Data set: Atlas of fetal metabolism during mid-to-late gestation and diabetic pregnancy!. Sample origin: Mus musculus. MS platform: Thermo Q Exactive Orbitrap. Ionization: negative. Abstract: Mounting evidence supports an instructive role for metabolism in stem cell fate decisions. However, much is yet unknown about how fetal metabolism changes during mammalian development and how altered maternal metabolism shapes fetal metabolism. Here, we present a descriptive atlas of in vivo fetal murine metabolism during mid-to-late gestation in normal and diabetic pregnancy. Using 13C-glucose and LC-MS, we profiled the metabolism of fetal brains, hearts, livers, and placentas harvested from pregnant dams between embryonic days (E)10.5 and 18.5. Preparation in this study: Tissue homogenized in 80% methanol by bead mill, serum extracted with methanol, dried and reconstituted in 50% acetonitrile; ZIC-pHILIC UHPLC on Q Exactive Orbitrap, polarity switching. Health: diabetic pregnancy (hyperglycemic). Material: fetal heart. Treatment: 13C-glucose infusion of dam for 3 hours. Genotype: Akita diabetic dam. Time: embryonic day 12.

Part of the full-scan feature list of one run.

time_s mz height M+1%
1529 288.057 9.7e3 -
1533 186.516 1.1e4 -
1533 187.132 9.7e3 -
1536 141.018 1.1e4 -
1536 225.076 1.1e4 -
1540 94.991 2.7e4 -
1540 181.085 9.4e3 -
1540 168.029 9.3e3 -
1543 182.927 2.2e4 -
1543 169.961 1.2e4 -
1543 171.120 1.1e4 -
1543 180.102 1.0e4 -
1547 182.938 9.4e4 -
1547 182.897 7.7e4 -
1547 166.045 2.4e4 -
1547 166.076 2.3e4 -
1547 179.070 9.5e3 -
1550 167.052 2.5e4 -
1554 182.934 1.3e5 -
1554 426.166 1.0e4 -
1554 184.097 9.5e3 -
1557 83.023 1.4e4 -
1561 182.992 8.0e4 -
1561 166.047 2.1e4 -
1564 248.580 1.2e4 -
1568 182.996 5.1e4 -
1572 77.013 1.7e4 -
1579 182.983 1.2e4 -
1579 99.018 9.4e3 -
1579 169.133 9.0e3 -
1582 182.992 7.5e4 -
1582 183.028 7.3e4 -
1582 182.895 5.0e4 -
1582 166.029 2.4e4 -
1585 185.026 2.3e4 -
1589 184.994 1.6e4 -
1593 167.052 2.7e4 -
1593 288.120 1.0e4 -
1596 182.928 6.4e4 -
1596 182.998 3.3e4 -
1600 166.077 2.4e4 -
1600 184.927 1.5e4 -
1607 166.045 2.7e4 -
1607 420.167 1.0e4 -
1610 182.979 5.2e4 -
1610 182.944 4.3e4 -
1614 112.959 8.5e4 -
1614 166.068 1.1e4 -
1620 106.039 4.1e4 -
1627 184.966 1.1e5 -
1627 167.052 3.0e4 -
1631 79.955 3.8e4 -
1631 166.060 2.3e4 -
1634 116.927 6.0e4 -
1634 182.992 5.3e4 -
1645 183.026 4.3e4 -
1652 182.897 7.6e4 -
1655 166.045 2.8e4 -
1655 426.166 1.1e4 -
1662 182.996 4.9e4 -
1669 116.927 5.4e4 -
